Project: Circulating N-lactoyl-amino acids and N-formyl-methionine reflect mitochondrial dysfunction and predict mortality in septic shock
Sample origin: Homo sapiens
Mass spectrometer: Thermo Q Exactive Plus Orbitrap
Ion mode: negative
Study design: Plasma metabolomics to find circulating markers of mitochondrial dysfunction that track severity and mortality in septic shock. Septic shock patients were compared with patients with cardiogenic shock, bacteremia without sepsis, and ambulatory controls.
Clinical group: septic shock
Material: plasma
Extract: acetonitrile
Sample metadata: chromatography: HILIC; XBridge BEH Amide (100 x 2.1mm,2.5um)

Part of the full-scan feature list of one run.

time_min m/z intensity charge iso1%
1.59 334.037 1.4e5 - -
1.59 792.577 8.8e4 - -
1.59 124.991 8.1e4 - -
1.59 804.575 6.9e4 - -
1.59 264.093 6.1e4 - -
1.61 311.223 9.7e5 1 19
1.61 163.040 9.3e5 - -
1.61 422.128 8.9e5 1 21
1.61 885.550 8.2e5 1 49
1.61 247.083 5.9e5 2 26
1.61 253.145 5.6e5 - -
1.61 233.067 5.2e5 2 25
1.61 281.619 5.0e5 - -
1.61 759.566 4.6e5 - -
1.61 283.025 4.6e5 - -
1.61 308.096 4.3e5 - -
1.61 121.102 4.2e5 - -
1.61 562.252 4.1e5 1 24
1.61 456.064 3.6e5 - -
1.61 262.070 3.3e5 - -
1.61 861.550 3.1e5 1 52
1.61 173.118 3.1e5 - -
1.61 195.066 2.6e5 - -
1.61 199.134 2.3e5 - -
1.61 265.089 2.1e5 - -
1.61 354.138 2.1e5 - -
1.61 377.197 2.1e5 - -
1.61 496.274 2.0e5 - -
1.61 223.061 1.9e5 - -
1.61 453.177 1.9e5 - -
1.61 287.223 1.6e5 - -
1.61 859.533 1.4e5 - -
1.61 290.034 1.3e5 - -
1.61 375.181 1.2e5 - -
1.61 537.417 1.2e5 - -
1.61 355.177 1.1e5 - -
1.61 790.564 1.1e5 - -
1.61 199.098 9.7e4 - -
1.61 309.207 7.0e4 - -
1.61 225.077 7.0e4 - -
